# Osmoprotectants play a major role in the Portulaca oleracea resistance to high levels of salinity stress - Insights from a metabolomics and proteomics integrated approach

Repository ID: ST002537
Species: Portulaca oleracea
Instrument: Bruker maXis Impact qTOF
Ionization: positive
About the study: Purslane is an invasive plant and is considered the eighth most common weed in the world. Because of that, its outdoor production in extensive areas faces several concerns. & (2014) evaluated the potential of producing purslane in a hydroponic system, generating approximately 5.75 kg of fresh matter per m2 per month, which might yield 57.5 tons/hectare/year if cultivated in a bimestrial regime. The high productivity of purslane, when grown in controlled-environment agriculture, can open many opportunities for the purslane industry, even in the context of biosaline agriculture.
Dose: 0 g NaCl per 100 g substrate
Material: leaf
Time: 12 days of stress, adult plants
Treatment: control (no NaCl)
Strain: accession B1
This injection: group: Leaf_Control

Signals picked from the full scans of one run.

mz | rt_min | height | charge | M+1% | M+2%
954.686 | 14.55 | 9.1e2 | - | - | -
792.709 | 14.56 | 9.3e2 | - | - | -
700.844 | 14.57 | 1.0e3 | - | - | -
896.643 | 14.58 | 9.8e2 | - | - | -
1013.796 | 14.58 | 1.3e3 | 1 | 69 | -
751.540 | 14.58 | 9.2e2 | - | - | -
836.274 | 14.58 | 9.2e2 | - | - | -
1100.287 | 14.58 | 9.0e2 | - | - | -
681.831 | 14.58 | 8.8e2 | - | - | -
310.202 | 14.58 | 8.8e2 | - | - | -
1042.250 | 14.58 | 8.6e2 | - | - | -
838.600 | 14.59 | 8.9e2 | - | - | -
780.558 | 14.59 | 8.7e2 | - | - | -
925.664 | 14.60 | 8.5e2 | - | - | -
739.206 | 14.60 | 8.1e2 | - | - | -
1029.771 | 14.61 | 9.4e2 | 1 | 85 | -
623.032 | 14.61 | 9.0e2 | - | - | -
780.707 | 14.61 | 8.4e2 | - | - | -
324.153 | 14.62 | 1.6e3 | - | - | -
372.320 | 14.63 | 1.5e3 | - | - | -
778.230 | 14.63 | 8.7e2 | - | - | -
855.624 | 14.63 | 1.0e3 | - | - | -
430.914 | 14.63 | 8.7e2 | - | - | -
680.484 | 14.63 | 8.4e2 | - | - | -
816.929 | 14.63 | 8.1e2 | 3 | 95 | -
424.897 | 14.65 | 7.8e2 | - | - | -
371.228 | 14.66 | 8.9e2 | - | - | -
550.631 | 14.66 | 8.6e2 | - | - | -
445.379 | 14.67 | 1.1e3 | - | - | -
797.245 | 14.68 | 8.4e2 | - | - | -
693.496 | 14.68 | 8.0e2 | - | - | -
897.144 | 14.68 | 9.4e2 | - | - | -
300.932 | 14.68 | 8.3e2 | - | - | -
719.858 | 14.69 | 1.2e3 | - | - | -
356.911 | 14.69 | 1.2e3 | - | - | -
830.729 | 14.69 | 7.8e2 | - | - | -
664.464 | 14.70 | 9.2e2 | - | - | -
681.495 | 14.70 | 8.7e2 | - | - | -
758.223 | 14.71 | 8.1e2 | - | - | -
300.896 | 14.72 | 1.1e3 | - | - | -
522.597 | 14.72 | 9.2e2 | - | - | -
299.161 | 14.72 | 8.9e2 | - | - | -
438.379 | 14.72 | 8.2e2 | - | - | -
662.150 | 14.73 | 8.8e2 | - | - | -
723.018 | 14.74 | 9.2e2 | - | - | -
984.207 | 14.75 | 9.9e2 | - | - | -
780.708 | 14.75 | 8.0e2 | - | - | -
739.540 | 14.76 | 1.2e3 | - | - | -
894.651 | 14.76 | 8.4e2 | - | - | -
344.229 | 14.76 | 8.0e2 | - | - | -
897.766 | 14.77 | 1.8e3 | - | - | -
550.630 | 14.77 | 8.9e2 | - | - | -
816.929 | 14.77 | 7.8e2 | - | - | -
810.082 | 14.78 | 8.4e2 | - | - | -
722.516 | 14.78 | 8.9e2 | - | - | -
308.195 | 14.78 | 7.7e2 | - | - | -
557.525 | 14.79 | 7.8e2 | - | - | -
535.546 | 14.80 | 1.4e3 | - | - | -
642.468 | 14.80 | 1.0e3 | - | - | -
489.806 | 14.80 | 1.0e3 | - | - | -
482.406 | 14.80 | 1.0e3 | - | - | -
471.796 | 14.81 | 1.2e3 | - | - | -
777.900 | 14.81 | 9.5e2 | - | - | -
1013.229 | 14.81 | 8.3e2 | - | - | -
509.849 | 14.82 | 9.9e2 | - | - | -
344.227 | 14.82 | 8.3e2 | - | - | -
758.223 | 14.83 | 9.1e2 | - | - | -
983.706 | 14.83 | 8.5e2 | - | - | -
797.915 | 14.83 | 8.4e2 | - | - | -
818.727 | 14.86 | 1.0e3 | 1 | 80 | -
509.531 | 14.86 | 9.4e2 | - | - | -
955.186 | 14.87 | 1.0e3 | - | - | -
856.739 | 14.87 | 1.0e3 | - | - | -
871.574 | 14.87 | 8.8e2 | - | - | -
645.601 | 14.87 | 8.2e2 | - | - | -
926.167 | 14.87 | 7.9e2 | 2 | 116 | -
573.502 | 14.88 | 9.7e2 | - | - | -
701.178 | 14.88 | 8.1e2 | - | - | -
371.101 | 14.88 | 8.1e2 | - | - | -
664.463 | 14.89 | 1.1e3 | - | - | -
536.547 | 14.89 | 9.1e2 | - | - | -
406.331 | 14.89 | 8.3e2 | - | - | -
700.508 | 14.90 | 8.5e2 | - | - | -
378.902 | 14.90 | 8.1e2 | - | - | -
857.747 | 14.91 | 8.0e2 | - | - | -
468.390 | 14.92 | 8.3e2 | - | - | -
644.599 | 14.93 | 1.2e3 | - | - | -
304.897 | 14.93 | 1.2e3 | - | - | -
758.885 | 14.93 | 9.7e2 | - | - | -
505.855 | 14.93 | 9.2e2 | - | - | -
599.517 | 14.93 | 7.7e2 | - | - | -
550.629 | 14.94 | 8.2e2 | - | - | -
623.032 | 14.95 | 1.0e3 | - | - | -
388.252 | 14.95 | 9.0e2 | - | - | -
984.208 | 14.95 | 8.5e2 | - | - | -
552.573 | 14.96 | 9.0e2 | - | - | -
897.144 | 14.97 | 1.1e3 | - | - | -
780.710 | 14.97 | 1.3e3 | - | - | -
739.538 | 14.97 | 9.8e2 | - | - | -
290.185 | 14.98 | 9.8e2 | - | - | -
925.664 | 14.98 | 8.1e2 | - | - | -
654.334 | 15.00 | 8.6e2 | - | - | -
781.061 | 15.01 | 8.0e2 | - | - | -
777.900 | 15.02 | 8.4e2 | 3 | 96 | -
817.263 | 15.02 | 8.0e2 | - | - | -
397.271 | 15.03 | 8.6e2 | - | - | -
867.623 | 15.04 | 9.3e2 | - | - | -
308.195 | 15.05 | 9.0e2 | - | - | -
816.594 | 15.06 | 9.8e2 | - | - | -
522.598 | 15.06 | 8.0e2 | - | - | -
433.332 | 15.07 | 9.5e2 | - | - | -
344.228 | 15.07 | 8.3e2 | - | - | -
693.495 | 15.07 | 8.2e2 | - | - | -
531.854 | 15.07 | 8.4e2 | - | - | -
749.624 | 15.08 | 8.6e2 | - | - | -
926.166 | 15.09 | 9.8e2 | - | - | -
836.611 | 15.10 | 1.0e3 | - | - | -
758.554 | 15.10 | 9.5e2 | - | - | -
661.815 | 15.10 | 7.8e2 | - | - | -
336.930 | 15.10 | 7.7e2 | - | - | -
844.742 | 15.11 | 1.6e3 | 1 | 64 | -
491.839 | 15.11 | 1.3e3 | - | - | -
865.669 | 15.11 | 1.1e3 | - | - | -
550.629 | 15.12 | 8.6e2 | - | - | -
855.623 | 15.12 | 8.6e2 | - | - | -
310.202 | 15.12 | 7.9e2 | - | - | -
471.797 | 15.12 | 1.2e3 | - | - | -
489.807 | 15.12 | 1.1e3 | - | - | -
388.256 | 15.12 | 8.9e2 | - | - | -
368.427 | 15.13 | 8.4e2 | - | - | -
751.538 | 15.13 | 8.2e2 | - | - | -
1129.313 | 15.14 | 1.0e3 | - | - | -
954.686 | 15.15 | 1.0e3 | - | - | -
1041.747 | 15.15 | 9.9e2 | - | - | -
681.164 | 15.17 | 9.5e2 | - | - | -
299.258 | 15.17 | 8.1e2 | - | - | -
587.359 | 15.18 | 1.3e3 | - | - | -
768.710 | 15.18 | 1.0e3 | - | - | -
797.582 | 15.19 | 1.2e3 | - | - | -
838.601 | 15.19 | 9.3e2 | - | - | -
522.598 | 15.19 | 8.5e2 | - | - | -
315.157 | 15.19 | 7.8e2 | - | - | -
694.651 | 15.21 | 1.6e3 | 1 | 51 | -
778.567 | 15.21 | 8.4e2 | - | - | -
715.581 | 15.22 | 1.1e3 | - | - | -
894.319 | 15.22 | 1.1e3 | - | - | -
816.928 | 15.22 | 8.3e2 | - | - | -
780.558 | 15.22 | 9.8e2 | - | - | -
397.273 | 15.22 | 9.5e2 | - | - | -
752.040 | 15.23 | 1.2e3 | - | - | -
549.560 | 15.23 | 8.0e2 | - | - | -
806.725 | 15.24 | 1.0e3 | - | - | -
896.644 | 15.24 | 1.0e3 | - | - | -
458.262 | 15.24 | 9.9e2 | - | - | -
882.758 | 15.25 | 1.1e3 | - | - | -
925.664 | 15.25 | 8.8e2 | - | - | -
764.635 | 15.26 | 9.8e2 | - | - | -
368.427 | 15.26 | 9.5e2 | - | - | -
815.654 | 15.26 | 8.9e2 | - | - | -
371.102 | 15.26 | 8.2e2 | - | - | -
758.222 | 15.27 | 7.9e2 | - | - | -
654.333 | 15.27 | 1.0e3 | - | - | -
855.624 | 15.27 | 8.5e2 | - | - | -
700.845 | 15.27 | 8.3e2 | - | - | -
809.581 | 15.28 | 9.3e2 | - | - | -
470.334 | 15.29 | 1.0e3 | - | - | -
781.061 | 15.29 | 8.8e2 | - | - | -
441.299 | 15.30 | 1.1e3 | - | - | -
720.192 | 15.31 | 1.2e3 | - | - | -
1013.229 | 15.31 | 1.1e3 | - | - | -
797.917 | 15.31 | 8.4e2 | - | - | -
758.887 | 15.32 | 1.3e3 | - | - | -
875.304 | 15.32 | 1.2e3 | - | - | -
739.874 | 15.32 | 8.2e2 | - | - | -
654.335 | 15.32 | 8.6e2 | - | - | -
471.796 | 15.33 | 1.1e3 | - | - | -
409.383 | 15.34 | 1.1e3 | - | - | -
509.850 | 15.34 | 9.0e2 | - | - | -
344.230 | 15.34 | 8.6e2 | - | - | -
874.971 | 15.34 | 8.4e2 | - | - | -
723.018 | 15.34 | 8.1e2 | - | - | -
433.332 | 15.34 | 8.1e2 | - | - | -
836.275 | 15.36 | 9.4e2 | - | - | -
438.380 | 15.37 | 9.1e2 | - | - | -
486.307 | 15.37 | 8.4e2 | - | - | -
955.187 | 15.37 | 9.6e2 | - | - | -
296.332 | 15.38 | 1.4e3 | - | - | -
1099.789 | 15.39 | 8.6e2 | - | - | -
806.726 | 15.40 | 1.1e3 | - | - | -
330.338 | 15.41 | 1.0e3 | - | - | -
290.184 | 15.41 | 8.7e2 | - | - | -
549.560 | 15.42 | 1.3e3 | - | - | -
758.886 | 15.42 | 9.0e2 | - | - | -
803.576 | 15.42 | 8.1e2 | - | - | -
873.767 | 15.42 | 1.7e3 | - | - | -
778.234 | 15.42 | 1.0e3 | - | - | -
894.692 | 15.43 | 1.8e3 | - | - | -
489.807 | 15.43 | 1.1e3 | - | - | -
700.510 | 15.43 | 9.8e2 | - | - | -
766.652 | 15.43 | 8.8e2 | - | - | -
661.816 | 15.43 | 7.7e2 | - | - | -
739.205 | 15.45 | 8.6e2 | - | - | -
1071.271 | 15.46 | 9.6e2 | - | - | -
1022.894 | 15.46 | 9.2e2 | - | - | -
509.850 | 15.46 | 9.2e2 | - | - | -
522.599 | 15.46 | 8.1e2 | - | - | -
878.724 | 15.46 | 7.8e2 | - | - | -
751.539 | 15.47 | 7.9e2 | - | - | -
482.406 | 15.47 | 9.6e2 | - | - | -
719.858 | 15.47 | 8.3e2 | - | - | -
653.564 | 15.48 | 1.8e3 | - | - | -
310.202 | 15.48 | 1.0e3 | - | - | -
780.558 | 15.48 | 9.4e2 | - | - | -
913.664 | 15.48 | 8.7e2 | - | - | -
355.012 | 15.49 | 8.2e2 | - | - | -
681.495 | 15.50 | 1.2e3 | - | - | -
638.595 | 15.50 | 1.1e3 | - | - | -
377.327 | 15.50 | 8.9e2 | - | - | -
739.539 | 15.51 | 9.7e2 | - | - | -
817.263 | 15.51 | 8.6e2 | - | - | -
632.636 | 15.52 | 1.0e3 | - | - | -
531.854 | 15.52 | 1.0e3 | - | - | -
300.897 | 15.52 | 9.1e2 | - | - | -
797.912 | 15.52 | 9.2e2 | - | - | -
637.591 | 15.53 | 1.7e3 | - | - | -
758.223 | 15.53 | 9.0e2 | - | - | -
654.569 | 15.54 | 9.9e2 | - | - | -
468.390 | 15.54 | 7.8e2 | - | - | -
810.083 | 15.55 | 9.3e2 | - | - | -
739.205 | 15.55 | 8.3e2 | - | - | -
368.426 | 15.55 | 8.2e2 | - | - | -
787.593 | 15.55 | 8.1e2 | - | - | -
693.496 | 15.56 | 9.9e2 | - | - | -
797.582 | 15.57 | 1.1e3 | - | - | -
363.313 | 15.57 | 1.0e3 | - | - | -
954.684 | 15.57 | 7.8e2 | - | - | -
899.783 | 15.57 | 1.8e3 | - | - | -
356.910 | 15.57 | 1.2e3 | - | - | -
832.742 | 15.57 | 1.0e3 | 1 | 65 | -
816.594 | 15.57 | 9.3e2 | - | - | -
299.259 | 15.57 | 8.7e2 | - | - | -
1013.229 | 15.57 | 8.3e2 | - | - | -
781.060 | 15.57 | 8.1e2 | - | - | -
739.874 | 15.58 | 8.1e2 | - | - | -
550.560 | 15.58 | 7.8e2 | - | - | -
367.114 | 15.59 | 1.2e3 | - | - | -
299.161 | 15.59 | 8.4e2 | - | - | -
920.708 | 15.60 | 1.4e3 | - | - | -
1057.801 | 15.60 | 9.5e2 | - | - | -
777.900 | 15.60 | 8.7e2 | - | - | -
523.865 | 15.61 | 1.1e3 | - | - | -
344.230 | 15.61 | 7.8e2 | - | - | -
983.706 | 15.62 | 8.9e2 | - | - | -
855.625 | 15.62 | 8.2e2 | 3 | 94 | -
900.785 | 15.62 | 7.8e2 | - | - | -
339.346 | 15.62 | 1.5e3 | - | - | -
1041.827 | 15.62 | 1.0e3 | - | - | -
371.102 | 15.62 | 9.0e2 | - | - | -
430.912 | 15.62 | 8.6e2 | - | - | -
397.272 | 15.62 | 8.3e2 | - | - | -
739.539 | 15.62 | 7.8e2 | - | - | -
700.844 | 15.63 | 1.4e3 | - | - | -
816.654 | 15.64 | 1.3e3 | - | - | -
417.264 | 15.64 | 1.1e3 | - | - | -
353.267 | 15.64 | 9.6e2 | - | - | -
703.580 | 15.64 | 9.1e2 | - | - | -
505.855 | 15.64 | 8.0e2 | - | - | -
682.652 | 15.65 | 1.3e3 | - | - | -
1038.878 | 15.65 | 1.1e3 | - | - | -
984.208 | 15.65 | 9.2e2 | - | - | -
313.274 | 15.65 | 8.2e2 | - | - | -
874.970 | 15.65 | 7.9e2 | - | - | -
795.727 | 15.66 | 1.3e3 | - | - | -
1042.830 | 15.66 | 9.7e2 | - | - | -
683.655 | 15.66 | 9.5e2 | - | - | -
752.038 | 15.66 | 8.6e2 | - | - | -
679.543 | 15.66 | 8.6e2 | - | - | -
370.355 | 15.67 | 8.4e2 | - | - | -
409.382 | 15.67 | 7.7e2 | - | - | -
623.032 | 15.67 | 1.0e3 | - | - | -
720.528 | 15.68 | 8.2e2 | - | - | -
461.364 | 15.69 | 1.3e3 | - | - | -
308.195 | 15.69 | 9.0e2 | - | - | -
550.629 | 15.69 | 8.4e2 | - | - | -
954.687 | 15.69 | 8.2e2 | - | - | -
470.337 | 15.69 | 8.1e2 | - | - | -
839.102 | 15.70 | 9.5e2 | - | - | -
299.258 | 15.70 | 8.5e2 | - | - | -
803.575 | 15.70 | 8.5e2 | - | - | -
858.756 | 15.71 | 1.2e3 | - | - | -
783.728 | 15.71 | 9.0e2 | - | - | -
751.538 | 15.72 | 8.0e2 | - | - | -
659.617 | 15.72 | 1.2e3 | - | - | -
700.511 | 15.72 | 8.0e2 | - | - | -
424.898 | 15.74 | 9.0e2 | - | - | -
780.558 | 15.74 | 8.9e2 | - | - | -
855.960 | 15.74 | 8.3e2 | - | - | -
954.687 | 15.74 | 8.1e2 | - | - | -
758.886 | 15.75 | 9.0e2 | - | - | -
894.319 | 15.76 | 9.0e2 | - | - | -
639.529 | 15.77 | 9.2e2 | - | - | -
867.621 | 15.77 | 8.6e2 | - | - | -
290.184 | 15.77 | 8.2e2 | - | - | -
700.842 | 15.78 | 1.1e3 | - | - | -
438.381 | 15.78 | 8.7e2 | - | - | -
838.601 | 15.78 | 8.3e2 | - | - | -
841.670 | 15.80 | 1.4e3 | - | - | -
1042.249 | 15.80 | 8.5e2 | - | - | -
505.856 | 15.80 | 8.2e2 | - | - | -
587.359 | 15.81 | 1.0e3 | - | - | -
388.255 | 15.81 | 9.2e2 | - | - | -
984.208 | 15.81 | 8.5e2 | - | - | -
821.745 | 15.82 | 1.4e3 | - | - | -
378.902 | 15.82 | 9.3e2 | - | - | -
360.324 | 15.82 | 8.6e2 | - | - | -
987.758 | 15.82 | 1.6e3 | 1 | 73 | -
720.192 | 15.82 | 1.1e3 | - | - | -
842.675 | 15.83 | 8.1e2 | - | - | -
758.553 | 15.83 | 7.9e2 | - | - | -
430.245 | 15.84 | 1.0e3 | - | - | -
803.654 | 15.84 | 9.2e2 | - | - | -
825.696 | 15.84 | 8.0e2 | - | - | -
781.059 | 15.84 | 7.8e2 | - | - | -
549.407 | 15.85 | 1.3e3 | - | - | -
441.299 | 15.86 | 1.1e3 | - | - | -
809.581 | 15.86 | 1.0e3 | 2 | 110 | -
310.204 | 15.86 | 8.0e2 | - | - | -
971.783 | 15.87 | 1.1e3 | 1 | 88 | -
719.858 | 15.87 | 1.0e3 | - | - | -
836.609 | 15.89 | 9.0e2 | - | - | -
509.849 | 15.89 | 7.9e2 | - | - | -
430.245 | 15.90 | 1.1e3 | - | - | -
768.712 | 15.90 | 1.0e3 | - | - | -
855.624 | 15.90 | 9.2e2 | - | - | -
954.685 | 15.90 | 8.8e2 | - | - | -
681.495 | 15.91 | 9.9e2 | - | - | -
783.727 | 15.91 | 9.3e2 | - | - | -
417.265 | 15.91 | 9.0e2 | - | - | -
299.257 | 15.91 | 8.7e2 | - | - | -
777.900 | 15.92 | 9.6e2 | - | - | -
925.806 | 15.92 | 8.8e2 | - | - | -
836.275 | 15.92 | 8.2e2 | - | - | -
829.669 | 15.93 | 1.0e3 | - | - | -
363.311 | 15.93 | 7.7e2 | - | - | -
922.788 | 15.94 | 1.2e3 | - | - | -
926.167 | 15.94 | 9.3e2 | - | - | -
924.801 | 15.95 | 1.4e3 | - | - | -
325.202 | 15.96 | 1.5e3 | - | - | -
816.928 | 15.96 | 1.1e3 | - | - | -
693.499 | 15.96 | 8.6e2 | - | - | -
884.772 | 15.97 | 1.5e3 | 1 | 53 | -
984.207 | 15.97 | 8.1e2 | - | - | -
739.539 | 15.99 | 7.8e2 | - | - | -
489.807 | 16.00 | 1.5e3 | - | - | -
836.277 | 16.00 | 8.3e2 | - | - | -
1071.272 | 16.00 | 7.7e2 | - | - | -
482.407 | 16.01 | 1.0e3 | - | - | -
310.202 | 16.01 | 9.2e2 | - | - | -
290.183 | 16.01 | 7.9e2 | - | - | -
868.124 | 16.02 | 1.3e3 | - | - | -
680.480 | 16.02 | 1.2e3 | - | - | -
593.623 | 16.02 | 1.1e3 | - | - | -
642.804 | 16.03 | 9.3e2 | - | - | -
809.744 | 16.04 | 1.3e3 | - | - | -
1042.249 | 16.04 | 7.8e2 | - | - | -
770.665 | 16.05 | 1.8e3 | - | - | -
782.724 | 16.05 | 1.5e3 | - | - | -
610.651 | 16.05 | 1.2e3 | - | - | -
751.539 | 16.05 | 1.1e3 | - | - | -
897.144 | 16.05 | 8.5e2 | - | - | -
594.629 | 16.05 | 7.9e2 | - | - | -
509.849 | 16.05 | 7.8e2 | - | - | -
720.192 | 16.06 | 9.5e2 | - | - | -
341.309 | 16.06 | 7.9e2 | - | - | -
758.224 | 16.06 | 7.7e2 | - | - | -
304.897 | 16.07 | 9.7e2 | - | - | -
784.654 | 16.07 | 1.1e3 | - | - | -
822.591 | 16.07 | 9.2e2 | - | - | -
805.606 | 16.09 | 1.3e3 | - | - | -
1013.231 | 16.09 | 1.0e3 | - | - | -
433.332 | 16.09 | 9.4e2 | - | - | -
777.899 | 16.09 | 8.6e2 | - | - | -
778.572 | 16.09 | 8.4e2 | - | - | -
800.658 | 16.10 | 1.4e3 | - | - | -
794.684 | 16.10 | 1.4e3 | - | - | -
822.680 | 16.10 | 9.8e2 | - | - | -
531.854 | 16.10 | 8.8e2 | - | - | -
867.625 | 16.10 | 8.4e2 | - | - | -
984.207 | 16.10 | 8.1e2 | - | - | -
821.587 | 16.11 | 1.8e3 | - | - | -
1313.047 | 16.11 | 9.8e2 | - | - | -
839.603 | 16.11 | 7.8e2 | - | - | -
791.588 | 16.12 | 1.8e3 | - | - | -
751.634 | 16.12 | 1.8e3 | - | - | -
367.114 | 16.12 | 1.0e3 | - | - | -
758.886 | 16.12 | 9.9e2 | - | - | -
901.652 | 16.12 | 9.3e2 | - | - | -
801.660 | 16.12 | 1.1e3 | - | - | -
739.540 | 16.13 | 8.6e2 | 3 | 85 | -
809.579 | 16.14 | 1.1e3 | - | - | -
